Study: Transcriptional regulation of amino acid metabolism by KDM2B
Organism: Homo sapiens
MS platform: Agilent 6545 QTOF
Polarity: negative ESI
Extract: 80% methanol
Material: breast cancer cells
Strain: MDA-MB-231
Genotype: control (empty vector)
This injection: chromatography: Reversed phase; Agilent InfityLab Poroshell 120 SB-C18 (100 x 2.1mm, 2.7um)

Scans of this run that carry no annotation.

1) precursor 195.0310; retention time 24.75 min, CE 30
61.0087 16, 75.0074 13, 88.0075 10, 89.0042 44, 116.9993 28, 130.9909 72, 158.8468 14, 160.8403 1000, 193.0153 12

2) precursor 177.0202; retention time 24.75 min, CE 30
57.9968 13, 71.9593 18, 72.9910 18, 78.9575 131, 92.9947 28, 100.0079 97, 101.0036 1000, 102.0075 16, 113.0008 23, 125.9000 14, 131.0151 53, 132.0338 30, 133.0307 157, 134.0261 32, 141.8673 54, 146.0258 381, 147.0285 17, 158.9247 36, 175.0037 137, 177.0196 63

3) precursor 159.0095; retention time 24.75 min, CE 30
72.9443 8, 97.0644 13, 100.0068 58, 101.0036 203, 102.9868 13, 114.9874 15, 116.0023 12, 130.9822 52, 159.0102 1000

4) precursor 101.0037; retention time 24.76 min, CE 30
66.0053 81, 71.8645 162, 101.0034 1000

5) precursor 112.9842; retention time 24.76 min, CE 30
54.0707 21, 68.9943 1000, 92.0099 19, 100.8987 19, 106.1311 22, 112.9848 48

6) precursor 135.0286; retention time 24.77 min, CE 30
51.2864 923, 63.3617 923, 87.8199 868, 107.0350 1000, 135.0280 975

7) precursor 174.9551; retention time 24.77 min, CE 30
59.9972 16, 72.9916 212, 75.0074 79, 100.0070 150, 101.0037 440, 117.0354 31, 118.9648 98, 130.0181 20, 131.0137 74, 145.0283 184, 146.0258 321, 146.9594 1000, 163.1854 17

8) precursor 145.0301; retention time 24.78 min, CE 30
65.6871 71, 69.7362 357, 83.3135 85, 87.0244 272, 101.0036 309, 145.0301 1000

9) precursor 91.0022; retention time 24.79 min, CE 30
50.8995 750, 58.0509 683, 72.5143 1000

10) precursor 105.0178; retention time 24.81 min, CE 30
59.0125 180, 72.9917 590, 75.0074 158, 105.0179 1000

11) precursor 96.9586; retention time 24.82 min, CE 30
72.9431 8, 78.9574 357, 79.9556 51, 96.9584 1000

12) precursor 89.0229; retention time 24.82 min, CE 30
60.9915 113, 71.6684 92, 73.4098 94, 85.1144 71, 89.0234 1000

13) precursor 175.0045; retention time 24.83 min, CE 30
72.9917 179, 75.0074 66, 100.0078 193, 101.0037 400, 117.0342 31, 118.9648 70, 129.9773 14, 131.0137 40, 132.0338 30, 145.0288 171, 146.0260 400, 146.9594 1000

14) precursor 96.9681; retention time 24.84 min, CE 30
62.9613 18, 78.9574 1000, 79.9555 105

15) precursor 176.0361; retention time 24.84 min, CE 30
64.9475 15, 72.9916 56, 75.0074 38, 78.9574 105, 92.9947 32, 100.0077 226, 101.0036 1000, 113.0008 18, 117.0354 34, 118.9648 22, 131.0148 74, 132.0338 39, 133.0309 118, 145.0301 42, 146.0258 655, 146.9610 125, 158.9247 29, 174.0091 48, 176.0338 102

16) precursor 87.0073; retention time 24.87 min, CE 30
51.2954 259, 59.9717 302, 87.0075 1000

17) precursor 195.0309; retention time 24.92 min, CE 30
61.0087 15, 75.0074 17, 78.8876 12, 89.0034 47, 104.9985 18, 114.9711 13, 116.9981 19, 130.9910 67, 139.0211 12, 158.8468 18, 160.8403 1000, 162.8380 13, 164.0370 17, 175.8436 11, 190.9990 18, 193.0153 28

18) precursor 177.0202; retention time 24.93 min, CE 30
57.9968 16, 71.9570 30, 72.9916 22, 78.9574 139, 92.9947 33, 100.0068 143, 101.0036 1000, 111.9755 15, 112.9996 22, 131.0154 67, 133.0296 167, 134.0261 29, 141.8673 56, 146.0259 385, 147.0285 21, 158.9247 61, 174.0091 21, 175.0039 188

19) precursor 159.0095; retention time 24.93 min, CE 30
56.9003 7, 63.9853 8, 75.0074 8, 86.9921 8, 97.0644 14, 100.0076 58, 101.0036 175, 115.0190 17, 130.9828 43, 159.0102 1000

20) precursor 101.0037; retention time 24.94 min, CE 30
71.6178 58, 71.8645 124, 101.0036 1000

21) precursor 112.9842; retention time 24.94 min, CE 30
51.7543 18, 52.0376 19, 66.2527 18, 68.9943 1000, 112.9848 38

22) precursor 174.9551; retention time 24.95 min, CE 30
72.9917 185, 75.0074 80, 100.0069 216, 101.0037 457, 117.0354 44, 118.9645 83, 131.0137 77, 131.9216 19, 143.0154 16, 145.0284 207, 146.0259 328, 146.9594 1000, 167.2109 16

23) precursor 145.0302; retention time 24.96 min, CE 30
87.0244 257, 101.0036 206, 105.9820 77, 145.0299 1000

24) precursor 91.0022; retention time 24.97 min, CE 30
50.5605 736, 53.6627 833, 54.0503 780, 63.5871 865, 72.5149 1000, 87.7013 749

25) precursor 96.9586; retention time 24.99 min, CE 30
72.9461 8, 78.9574 361, 79.9556 39, 96.9584 1000

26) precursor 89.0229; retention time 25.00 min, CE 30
59.0125 63, 60.9915 74, 72.9916 66, 89.0233 1000

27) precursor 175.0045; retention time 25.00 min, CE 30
72.9917 185, 75.0074 70, 100.0078 216, 101.0037 434, 117.0354 59, 118.9650 96, 131.0151 58, 132.0338 24, 145.0289 161, 146.0259 401, 146.9594 1000, 168.1811 15

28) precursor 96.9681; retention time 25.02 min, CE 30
78.9574 1000, 79.9558 123, 94.0170 19

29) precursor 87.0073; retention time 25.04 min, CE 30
75.8349 302, 82.1784 247, 87.0075 1000

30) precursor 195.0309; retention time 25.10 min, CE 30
61.0087 28, 63.0766 11, 75.0074 18, 89.0034 42, 94.1182 14, 116.9993 26, 119.0140 13, 130.9910 45, 145.0318 12, 146.0242 15, 158.8449 11, 160.8403 1000, 162.8380 14, 190.9990 23, 193.0153 17

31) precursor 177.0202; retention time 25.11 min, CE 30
57.9968 14, 58.9935 16, 71.9576 21, 78.9574 122, 100.0076 106, 101.0035 1000, 102.0075 23, 113.0008 26, 131.0151 63, 132.0338 18, 133.0308 206, 134.0246 19, 141.8673 66, 146.0258 370, 147.0285 32, 158.9247 51, 160.8403 17, 174.0091 23, 175.0037 168

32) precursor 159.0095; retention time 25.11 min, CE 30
72.9910 10, 100.0070 57, 101.0037 213, 102.9868 13, 113.9870 11, 114.9874 27, 130.9828 67, 159.0102 1000

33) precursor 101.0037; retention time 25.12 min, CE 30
62.3026 85, 71.8633 160, 79.1628 65, 79.7999 71, 80.0249 70, 101.0036 1000

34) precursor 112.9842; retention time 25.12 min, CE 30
68.9942 1000, 72.9396 17, 83.9855 16, 91.0086 14, 112.9837 48

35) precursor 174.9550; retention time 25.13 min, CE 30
59.9347 15, 72.9917 158, 75.0076 80, 79.8919 15, 87.0244 25, 100.0070 165, 101.0036 425, 107.0749 17, 117.0342 47, 118.9649 103, 126.9042 16, 131.0151 62, 145.0286 182, 146.0260 301, 146.9594 1000

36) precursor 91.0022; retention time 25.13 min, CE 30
53.2944 248, 69.7318 1000, 72.9916 263, 78.7575 259, 80.9930 241

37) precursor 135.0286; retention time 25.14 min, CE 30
51.3558 566, 55.2427 624, 72.9437 695, 75.0074 1000, 130.3972 584, 133.3312 590

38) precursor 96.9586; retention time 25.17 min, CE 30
58.9055 6, 61.9247 6, 78.9574 365, 79.9556 43, 96.9584 1000

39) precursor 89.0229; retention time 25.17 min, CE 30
59.0120 141, 60.9915 169, 72.9916 72, 89.0225 1000

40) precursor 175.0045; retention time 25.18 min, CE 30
72.9917 194, 75.0074 68, 100.0079 248, 101.0036 474, 117.0354 51, 118.9650 88, 130.0181 25, 131.0148 84, 132.0338 29, 145.0284 178, 146.0260 421, 146.9593 1000, 147.9630 17
